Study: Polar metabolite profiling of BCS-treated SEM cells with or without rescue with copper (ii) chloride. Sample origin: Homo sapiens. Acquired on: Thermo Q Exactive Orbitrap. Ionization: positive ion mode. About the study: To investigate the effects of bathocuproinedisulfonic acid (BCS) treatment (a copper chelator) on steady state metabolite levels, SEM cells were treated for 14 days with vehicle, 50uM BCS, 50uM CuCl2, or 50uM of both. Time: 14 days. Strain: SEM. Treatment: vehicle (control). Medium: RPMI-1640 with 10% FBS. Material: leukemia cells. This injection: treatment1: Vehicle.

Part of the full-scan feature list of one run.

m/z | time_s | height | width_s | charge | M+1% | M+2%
202.017 | 404 | 7.9e4 | 40 | - | - | -
111.055 | 405 | 2.4e5 | 33 | - | - | -
782.955 | 405 | 1.7e5 | 28 | 1 | 42 | 44
313.102 | 405 | 1.5e5 | 19 | - | - | -
143.107 | 405 | 8.2e4 | 9 | - | - | -
171.102 | 405 | 7.0e4 | 13 | - | - | -
169.122 | 405 | 6.5e4 | 28 | - | - | -
359.012 | 407 | 3.1e5 | 28 | - | - | -
304.050 | 407 | 2.8e5 | 44 | - | - | -
391.002 | 407 | 1.1e5 | 53 | - | - | -
282.120 | 407 | 9.6e4 | 10 | - | - | -
441.003 | 407 | 8.7e4 | 47 | - | - | -
540.964 | 407 | 6.6e4 | 24 | - | - | -
134.081 | 408 | 3.4e5 | 27 | - | - | -
90.091 | 408 | 3.3e5 | 18 | - | - | -
372.991 | 408 | 2.3e5 | 33 | - | - | -
375.006 | 408 | 2.1e5 | 30 | - | - | -
460.042 | 408 | 8.0e4 | 22 | - | - | -
247.128 | 408 | 6.5e4 | 7 | - | - | -
438.059 | 409 | 1.6e5 | 33 | - | - | -
215.139 | 409 | 1.3e5 | 99 | - | - | -
166.107 | 409 | 1.0e5 | 13 | - | - | -
805.941 | 409 | 8.8e4 | 27 | - | - | -
115.123 | 409 | 7.0e4 | 40 | - | - | -
173.165 | 411 | 3.3e5 | 13 | - | - | -
148.097 | 411 | 3.0e5 | 25 | - | - | -
150.076 | 411 | 1.1e5 | 21 | - | - | -
345.086 | 412 | 4.9e5 | 12 | 1 | 21 | -
113.107 | 412 | 2.8e5 | 19 | - | - | -
161.092 | 412 | 1.4e5 | 36 | - | - | -
420.034 | 412 | 1.0e5 | 25 | - | - | -
428.383 | 412 | 8.8e4 | 60 | - | - | -
408.970 | 414 | 2.4e5 | 22 | - | - | -
804.938 | 414 | 2.2e5 | 31 | - | - | -
415.080 | 414 | 9.5e4 | 16 | - | - | -
167.048 | 414 | 7.3e4 | 18 | - | - | -
212.102 | 415 | 5.4e5 | 18 | 1 | 11 | -
120.068 | 415 | 1.9e5 | 6 | - | - | -
820.913 | 415 | 9.4e4 | 31 | - | - | -
196.004 | 415 | 9.4e4 | 18 | - | - | -
424.944 | 415 | 9.1e4 | 12 | - | - | -
141.139 | 415 | 7.5e4 | 9 | - | - | -
206.077 | 415 | 6.4e4 | 15 | - | - | -
161.165 | 417 | 8.3e5 | 18 | - | - | -
203.139 | 417 | 7.7e5 | 18 | 1 | 10 | -
165.051 | 417 | 5.5e5 | 25 | - | - | -
181.028 | 417 | 3.2e5 | 22 | - | - | -
130.086 | 417 | 2.9e5 | 30 | - | - | -
772.964 | 417 | 2.0e5 | 16 | 1 | 37 | -
140.002 | 417 | 1.7e5 | 22 | - | - | -
224.039 | 417 | 1.5e5 | 24 | - | - | -
146.165 | 417 | 1.4e5 | 33 | - | - | -
386.988 | 417 | 1.3e5 | 18 | - | - | -
154.134 | 417 | 9.3e4 | 31 | - | - | -
124.024 | 417 | 7.3e4 | 15 | - | - | -
402.962 | 417 | 6.1e4 | 18 | - | - | -
230.113 | 418 | 4.6e5 | 18 | - | - | -
449.336 | 418 | 1.4e5 | 82 | - | - | -
183.061 | 418 | 1.1e5 | 25 | - | - | -
142.035 | 418 | 1.1e5 | 28 | - | - | -
241.080 | 420 | 2.7e5 | 12 | - | - | -
198.087 | 420 | 1.6e5 | 7 | - | - | -
277.048 | 420 | 1.2e5 | 15 | - | - | -
295.052 | 420 | 9.7e4 | 9 | - | - | -
806.936 | 420 | 9.4e4 | 10 | - | - | -
287.087 | 421 | 5.4e5 | 9 | - | - | -
404.959 | 421 | 5.4e5 | 9 | - | - | -
216.086 | 421 | 4.9e5 | 12 | - | - | -
754.978 | 421 | 3.2e5 | 6 | 1 | 40 | -
413.140 | 421 | 2.5e5 | 6 | - | - | -
166.097 | 421 | 2.3e5 | 21 | - | - | -
784.953 | 421 | 2.2e5 | 9 | - | - | -
371.191 | 421 | 1.8e5 | 6 | - | - | -
227.102 | 421 | 1.6e5 | 18 | - | - | -
279.058 | 421 | 9.7e4 | 7 | - | - | -
172.024 | 423 | 8.3e5 | 10 | - | - | -
124.063 | 423 | 8.2e5 | 9 | - | - | -
199.060 | 423 | 8.1e5 | 9 | - | - | -
187.071 | 423 | 7.7e5 | 10 | - | - | -
273.072 | 423 | 6.6e5 | 9 | - | - | -
213.087 | 423 | 6.3e5 | 10 | - | - | -
129.066 | 423 | 6.0e5 | 13 | - | - | -
220.081 | 423 | 6.0e5 | 10 | - | - | -
244.081 | 423 | 5.9e5 | 12 | - | - | -
289.103 | 423 | 5.7e5 | 9 | - | - | -
229.118 | 423 | 5.7e5 | 9 | - | - | -
261.144 | 423 | 5.6e5 | 9 | - | - | -
255.097 | 423 | 5.3e5 | 7 | - | - | -
205.082 | 423 | 5.2e5 | 7 | - | - | -
259.092 | 423 | 5.0e5 | 7 | - | - | -
204.087 | 423 | 5.0e5 | 10 | - | - | -
174.040 | 423 | 4.8e5 | 10 | - | - | -
84.044 | 423 | 4.5e5 | 15 | - | - | -
252.108 | 423 | 4.5e5 | 9 | - | - | -
216.098 | 423 | 4.2e5 | 9 | - | - | -
227.066 | 423 | 4.0e5 | 9 | - | - | -
153.066 | 423 | 3.9e5 | 12 | - | - | -
230.066 | 423 | 3.8e5 | 10 | - | - | -
348.993 | 423 | 3.8e5 | 9 | - | - | -
274.080 | 423 | 3.6e5 | 6 | - | - | -
226.071 | 423 | 3.5e5 | 10 | - | - | -
296.087 | 423 | 3.4e5 | 7 | - | - | -
143.045 | 423 | 3.4e5 | 7 | - | - | -
394.021 | 423 | 3.1e5 | 6 | - | - | -
168.065 | 423 | 3.0e5 | 10 | - | - | -
222.097 | 423 | 3.0e5 | 15 | - | - | -
140.034 | 423 | 3.0e5 | 9 | - | - | -
186.076 | 423 | 3.0e5 | 10 | - | - | -
149.071 | 423 | 3.0e5 | 10 | - | - | -
243.097 | 423 | 2.9e5 | 10 | - | - | -
486.062 | 423 | 2.8e5 | 9 | - | - | -
433.137 | 423 | 2.7e5 | 7 | - | - | -
131.034 | 423 | 2.7e5 | 7 | - | - | -
297.068 | 423 | 2.6e5 | 9 | - | - | -
160.097 | 423 | 2.6e5 | 12 | - | - | -
225.087 | 423 | 2.5e5 | 9 | - | - | -
122.024 | 423 | 2.5e5 | 7 | - | - | -
258.108 | 423 | 2.4e5 | 7 | - | - | -
248.076 | 423 | 2.4e5 | 7 | - | - | -
366.074 | 423 | 2.3e5 | 9 | - | - | -
123.055 | 423 | 2.2e5 | 10 | - | - | -
196.060 | 423 | 2.2e5 | 10 | - | - | -
653.100 | 423 | 2.2e5 | 7 | - | - | -
192.050 | 423 | 2.2e5 | 7 | - | - | -
198.076 | 423 | 2.1e5 | 10 | - | - | -
185.056 | 423 | 2.1e5 | 9 | - | - | -
306.117 | 423 | 2.0e5 | 6 | - | - | -
285.059 | 423 | 2.0e5 | 10 | - | - | -
271.093 | 423 | 2.0e5 | 13 | - | - | -
228.098 | 423 | 1.9e5 | 13 | - | - | -
181.049 | 423 | 1.9e5 | 10 | - | - | -
167.107 | 423 | 1.8e5 | 231 | - | - | -
273.108 | 423 | 1.7e5 | 12 | - | - | -
125.034 | 423 | 1.7e5 | 6 | - | - | -
458.123 | 423 | 1.7e5 | 6 | - | - | -
272.076 | 423 | 1.6e5 | 10 | - | - | -
119.016 | 423 | 1.6e5 | 6 | - | - | -
248.093 | 423 | 1.5e5 | 6 | - | - | -
308.097 | 423 | 1.5e5 | 6 | - | - | -
304.102 | 423 | 1.5e5 | 7 | - | - | -
293.097 | 423 | 1.5e5 | 7 | - | - | -
208.064 | 423 | 1.5e5 | 6 | - | - | -
776.960 | 423 | 1.4e5 | 6 | - | - | -
301.102 | 423 | 1.4e5 | 10 | - | - | -
160.060 | 423 | 1.4e5 | 10 | - | - | -
246.097 | 423 | 1.3e5 | 15 | - | - | -
513.081 | 423 | 1.2e5 | 12 | - | - | -
258.061 | 423 | 1.2e5 | 10 | - | - | -
253.082 | 423 | 1.2e5 | 9 | - | - | -
85.028 | 423 | 1.2e5 | 18 | - | - | -
373.123 | 423 | 1.1e5 | 6 | - | - | -
237.087 | 423 | 1.1e5 | 9 | - | - | -
288.107 | 423 | 1.1e5 | 10 | - | - | -
180.065 | 423 | 1.1e5 | 6 | - | - | -
600.074 | 423 | 1.0e5 | 7 | - | - | -
330.008 | 423 | 8.4e4 | 63 | - | - | -
218.066 | 423 | 8.2e4 | 22 | - | - | -
170.092 | 423 | 7.9e4 | 16 | - | - | -
194.048 | 424 | 7.9e5 | 9 | - | - | -
127.050 | 424 | 7.0e5 | 12 | - | - | -
184.060 | 424 | 6.1e5 | 12 | - | - | -
183.076 | 424 | 5.7e5 | 9 | - | - | -
217.070 | 424 | 5.5e5 | 10 | - | - | -
190.107 | 424 | 5.3e5 | 10 | - | - | -
190.071 | 424 | 5.3e5 | 9 | - | - | -
172.060 | 424 | 4.8e5 | 12 | - | - | -
187.108 | 424 | 4.8e5 | 10 | - | - | -
199.071 | 424 | 4.5e5 | 10 | - | - | -
276.071 | 424 | 4.3e5 | 9 | - | - | -
164.055 | 424 | 4.1e5 | 9 | - | - | -
225.039 | 424 | 4.0e5 | 10 | - | - | -
371.052 | 424 | 4.0e5 | 9 | - | - | -
331.065 | 424 | 3.9e5 | 9 | - | - | -
217.118 | 424 | 3.9e5 | 10 | - | - | -
200.055 | 424 | 3.5e5 | 9 | - | - | -
245.066 | 424 | 3.2e5 | 9 | - | - | -
242.066 | 424 | 3.1e5 | 12 | - | - | -
228.087 | 424 | 3.1e5 | 9 | - | - | -
125.071 | 424 | 3.0e5 | 87 | - | - | -
195.076 | 424 | 2.8e5 | 10 | - | - | -
361.075 | 424 | 2.6e5 | 7 | - | - | -
231.061 | 424 | 2.5e5 | 7 | - | - | -
315.070 | 424 | 2.5e5 | 9 | - | - | -
144.066 | 424 | 2.4e5 | 10 | - | - | -
249.108 | 424 | 2.4e5 | 10 | - | - | -
174.076 | 424 | 2.3e5 | 10 | - | - | -
362.107 | 424 | 2.3e5 | 9 | - | - | -
188.055 | 424 | 2.2e5 | 6 | - | - | -
126.055 | 424 | 2.2e5 | 10 | - | - | -
247.092 | 424 | 2.1e5 | 9 | - | - | -
132.066 | 424 | 2.1e5 | 28 | - | - | -
239.066 | 424 | 2.1e5 | 9 | - | - | -
272.088 | 424 | 2.1e5 | 7 | - | - | -
290.087 | 424 | 2.1e5 | 9 | - | - | -
103.039 | 424 | 2.1e5 | 21 | - | - | -
121.040 | 424 | 2.1e5 | 10 | - | - | -
317.097 | 424 | 2.0e5 | 7 | - | - | -
176.037 | 424 | 2.0e5 | 9 | - | - | -
169.061 | 424 | 2.0e5 | 10 | - | - | -
240.050 | 424 | 2.0e5 | 7 | - | - | -
138.055 | 424 | 2.0e5 | 12 | - | - | -
278.086 | 424 | 1.9e5 | 9 | - | - | -
164.092 | 424 | 1.7e5 | 13 | - | - | -
262.092 | 424 | 1.7e5 | 10 | - | - | -
224.055 | 424 | 1.6e5 | 10 | - | - | -
112.039 | 424 | 1.6e5 | 12 | - | - | -
454.055 | 424 | 1.6e5 | 7 | - | - | -
187.060 | 424 | 1.4e5 | 16 | - | - | -
211.071 | 424 | 1.4e5 | 7 | - | - | -
197.044 | 424 | 1.4e5 | 10 | - | - | -
288.118 | 424 | 1.4e5 | 7 | - | - | -
274.092 | 424 | 1.4e5 | 9 | - | - | -
227.055 | 424 | 1.4e5 | 10 | - | - | -
198.055 | 424 | 1.4e5 | 9 | - | - | -
233.076 | 424 | 1.2e5 | 6 | - | - | -
181.061 | 424 | 1.2e5 | 7 | - | - | -
212.055 | 424 | 1.2e5 | 9 | - | - | -
146.045 | 424 | 1.2e5 | 7 | - | - | -
456.022 | 424 | 1.1e5 | 6 | - | - | -
197.056 | 424 | 1.0e5 | 6 | - | - | -
299.086 | 424 | 9.7e4 | 6 | - | - | -
235.080 | 424 | 9.2e4 | 58 | - | - | -
158.045 | 426 | 5.4e5 | 9 | - | - | -
260.076 | 426 | 4.9e5 | 13 | - | - | -
206.066 | 426 | 3.7e5 | 7 | - | - | -
113.023 | 426 | 3.5e5 | 10 | - | - | -
325.063 | 426 | 3.5e5 | 10 | - | - | -
277.102 | 426 | 3.2e5 | 15 | - | - | -
265.031 | 426 | 2.9e5 | 7 | - | - | -
559.995 | 426 | 2.8e5 | 12 | - | - | -
205.118 | 426 | 2.8e5 | 12 | - | - | -
207.062 | 426 | 2.4e5 | 7 | - | - | -
319.065 | 426 | 2.4e5 | 9 | - | - | -
165.066 | 426 | 1.9e5 | 10 | - | - | -
175.071 | 426 | 1.4e5 | 13 | - | - | -
561.992 | 426 | 1.4e5 | 9 | - | - | -
357.080 | 426 | 1.4e5 | 12 | - | - | -
95.060 | 426 | 1.3e5 | 163 | - | - | -
114.055 | 426 | 1.2e5 | 13 | - | - | -
373.074 | 426 | 1.1e5 | 7 | - | - | -
255.050 | 426 | 1.1e5 | 6 | - | - | -
189.123 | 426 | 1.0e5 | 13 | - | - | -
170.081 | 426 | 1.0e5 | 19 | - | - | -
125.096 | 426 | 9.1e4 | 56 | - | - | -
166.071 | 426 | 8.7e4 | 30 | - | - | -
123.097 | 427 | 5.4e5 | 10 | - | - | -
191.103 | 427 | 3.5e5 | 13 | - | - | -
213.123 | 427 | 2.2e5 | 110 | - | - | -
170.045 | 427 | 1.8e5 | 15 | - | - | -
166.050 | 427 | 1.6e5 | 13 | - | - | -
176.992 | 427 | 1.5e5 | 6 | - | - | -
242.077 | 427 | 1.5e5 | 9 | - | - | -
302.086 | 427 | 1.4e5 | 12 | - | - | -
155.045 | 427 | 1.4e5 | 31 | - | - | -
206.139 | 427 | 1.3e5 | 9 | - | - | -
136.039 | 427 | 1.1e5 | 6 | - | - | -
116.065 | 429 | 5.8e5 | 12 | - | - | -
160.133 | 429 | 3.3e5 | 15 | - | - | -
270.073 | 429 | 2.6e5 | 6 | - | - | -
76.088 | 429 | 1.1e5 | 7 | - | - | -
178.035 | 429 | 7.6e4 | 16 | - | - | -
75.075 | 430 | 8.2e5 | 6 | - | - | -
161.056 | 430 | 4.2e5 | 10 | - | - | -
287.013 | 430 | 1.5e5 | 9 | - | - | -
260.112 | 430 | 1.5e5 | 10 | - | - | -
168.123 | 430 | 1.4e5 | 137 | - | - | -
247.087 | 430 | 1.2e5 | 16 | - | - | -
280.162 | 430 | 1.2e5 | 61 | - | - | -
176.092 | 432 | 3.6e5 | 12 | - | - | -
112.087 | 432 | 1.4e5 | 76 | - | - | -
506.256 | 432 | 1.3e5 | 28 | - | - | -
422.128 | 432 | 9.0e4 | 12 | - | - | -
217.107 | 432 | 8.8e4 | 55 | - | - | -
169.122 | 432 | 8.6e4 | 16 | - | - | -
362.156 | 432 | 8.4e4 | 28 | - | - | -
276.118 | 432 | 7.6e4 | 9 | - | - | -
213.094 | 432 | 7.3e4 | 13 | - | - | -
156.102 | 433 | 4.4e5 | 16 | - | - | -
136.112 | 433 | 3.6e5 | 166 | - | - | -
324.091 | 433 | 2.8e5 | 12 | - | - | -
128.107 | 433 | 1.2e5 | 64 | - | - | -
779.512 | 433 | 1.2e5 | 18 | - | - | -
75.055 | 433 | 9.3e4 | 21 | - | - | -
288.202 | 433 | 9.3e4 | 12 | - | - | -
208.169 | 433 | 8.6e4 | 24 | - | - | -
354.201 | 433 | 8.5e4 | 16 | - | - | -
441.269 | 433 | 8.2e4 | 27 | - | - | -
163.111 | 433 | 6.5e4 | 12 | - | - | -
116.077 | 435 | 5.2e5 | 16 | - | - | -
173.092 | 435 | 3.8e5 | 18 | - | - | -
116.063 | 435 | 3.6e5 | 19 | - | - | -
329.047 | 435 | 3.5e5 | 13 | - | - | -
150.128 | 435 | 3.4e5 | 148 | - | - | -
187.180 | 435 | 2.3e5 | 40 | - | - | -
244.094 | 435 | 1.5e5 | 12 | - | - | -
203.062 | 435 | 1.2e5 | 50 | - | - | -
310.175 | 435 | 9.2e4 | 12 | - | - | -
139.018 | 435 | 8.7e4 | 15 | - | - | -
210.100 | 435 | 8.6e4 | 12 | - | - | -
185.117 | 435 | 8.2e4 | 107 | - | - | -
179.128 | 435 | 7.8e4 | 22 | - | - | -
137.096 | 435 | 7.8e4 | 55 | - | - | -
94.065 | 435 | 7.3e4 | 53 | - | - | -
295.210 | 435 | 6.7e4 | 31 | - | - | -
329.153 | 435 | 6.7e4 | 15 | - | - | -
327.157 | 436 | 6.1e5 | 15 | - | - | -
121.087 | 436 | 3.1e5 | 15 | - | - | -
115.465 | 436 | 2.3e5 | 15 | - | - | -
612.994 | 436 | 2.3e5 | 13 | - | - | -
116.680 | 436 | 2.3e5 | 15 | - | - | -
506.346 | 436 | 2.0e5 | 13 | - | - | -
289.055 | 436 | 1.5e5 | 21 | - | - | -
378.138 | 436 | 1.2e5 | 12 | - | - | -
254.108 | 436 | 1.2e5 | 34 | - | - | -
359.253 | 436 | 1.0e5 | 13 | - | - | -
445.176 | 436 | 8.8e4 | 19 | - | - | -
365.205 | 436 | 8.7e4 | 15 | - | - | -
534.379 | 436 | 8.3e4 | 13 | - | - | -
175.148 | 436 | 7.4e4 | 12 | - | - | -
312.126 | 436 | 6.5e4 | 13 | - | - | -
778.509 | 438 | 2.6e5 | 18 | - | - | -
501.389 | 438 | 2.2e5 | 19 | - | - | -
297.134 | 438 | 1.7e5 | 58 | - | - | -
146.118 | 438 | 1.7e5 | 15 | - | - | -
372.139 | 438 | 1.3e5 | 9 | - | - | -
333.171 | 438 | 1.2e5 | 15 | - | - | -
254.084 | 438 | 1.0e5 | 19 | - | - | -
160.034 | 438 | 9.2e4 | 6 | - | - | -
253.154 | 438 | 9.0e4 | 48 | - | - | -
179.064 | 438 | 8.8e4 | 12 | - | - | -
197.154 | 438 | 8.6e4 | 13 | - | - | -
235.154 | 438 | 8.4e4 | 21 | - | - | -
421.321 | 438 | 8.3e4 | 24 | - | - | -
156.138 | 438 | 8.2e4 | 18 | - | - | -
226.159 | 438 | 8.2e4 | 15 | - | - | -
154.134 | 438 | 6.5e4 | 9 | - | - | -
253.180 | 438 | 6.3e4 | 39 | - | - | -
231.133 | 439 | 2.8e5 | 12 | - | - | -
115.466 | 439 | 1.9e5 | 12 | - | - | -
139.075 | 439 | 1.1e5 | 53 | - | - | -
314.146 | 439 | 1.0e5 | 40 | - | - | -
311.178 | 439 | 9.9e4 | 51 | - | - | -
388.341 | 439 | 8.6e4 | 10 | - | - | -
96.044 | 439 | 7.9e4 | 19 | - | - | -
522.251 | 439 | 7.5e4 | 27 | - | - | -
277.200 | 439 | 7.3e4 | 16 | - | - | -
425.173 | 439 | 6.8e4 | 10 | - | - | -
152.107 | 439 | 6.3e4 | 22 | - | - | -
157.097 | 440 | 3.7e5 | 15 | - | - | -
122.080 | 440 | 3.2e5 | 15 | - | - | -
149.117 | 440 | 1.5e5 | 145 | - | - | -
186.124 | 440 | 1.4e5 | 64 | - | - | -
233.174 | 440 | 1.3e5 | 161 | - | - | -
814.927 | 440 | 1.2e5 | 33 | - | - | -
664.454 | 440 | 1.1e5 | 55 | - | - | -
141.091 | 440 | 1.1e5 | 156 | - | - | -
237.148 | 440 | 1.0e5 | 9 | - | - | -
113.060 | 440 | 8.6e4 | 16 | - | - | -
73.065 | 440 | 8.2e4 | 56 | - | - | -
181.122 | 440 | 7.6e4 | 18 | - | - | -
136.105 | 440 | 7.2e4 | 12 | - | - | -
158.092 | 442 | 3.2e5 | 12 | - | - | -
263.076 | 442 | 3.0e5 | 22 | - | - | -
461.206 | 442 | 1.0e5 | 28 | - | - | -
125.107 | 442 | 8.0e4 | 19 | - | - | -
102.091 | 442 | 7.1e4 | 24 | - | - | -
241.154 | 443 | 7.2e5 | 16 | 1 | 13 | -
150.998 | 443 | 1.5e5 | 12 | - | - | -
142.097 | 443 | 1.4e5 | 36 | - | - | -
413.020 | 443 | 1.3e5 | 25 | - | - | -
457.303 | 443 | 9.0e4 | 7 | - | - | -
354.983 | 443 | 7.3e4 | 13 | - | - | -
230.077 | 443 | 6.7e4 | 19 | - | - | -
200.055 | 445 | 3.6e5 | 15 | - | - | -
389.118 | 445 | 1.8e5 | 7 | - | - | -
115.095 | 445 | 1.2e5 | 156 | - | - | -
758.212 | 445 | 8.4e4 | 12 | - | - | -
166.086 | 445 | 6.3e4 | 7 | - | - | -
219.174 | 446 | 9.9e4 | 55 | - | - | -
287.221 | 446 | 8.3e4 | 51 | - | - | -
327.077 | 448 | 8.7e4 | 51 | - | - | -
196.097 | 448 | 7.5e4 | 19 | - | - | -
278.076 | 449 | 4.2e5 | 18 | - | - | -
230.066 | 449 | 2.7e5 | 25 | - | - | -
113.035 | 449 | 1.9e5 | 16 | - | - | -
456.161 | 449 | 1.6e5 | 9 | - | - | -
152.016 | 449 | 1.3e5 | 113 | - | - | -
445.381 | 449 | 1.0e5 | 56 | - | - | -
274.055 | 449 | 9.5e4 | 6 | - | - | -
257.149 | 449 | 6.8e4 | 21 | - | - | -
189.123 | 451 | 3.6e5 | 15 | - | - | -
132.065 | 451 | 2.7e5 | 21 | - | - | -
325.063 | 451 | 1.9e5 | 19 | - | - | -
192.098 | 451 | 1.7e5 | 12 | - | - | -
378.131 | 451 | 1.7e5 | 12 | - | - | -
217.028 | 451 | 1.3e5 | 12 | - | - | -
347.096 | 451 | 1.2e5 | 18 | - | - | -
127.112 | 451 | 8.1e4 | 37 | - | - | -
143.107 | 451 | 7.7e4 | 13 | - | - | -
227.200 | 451 | 6.5e4 | 18 | - | - | -
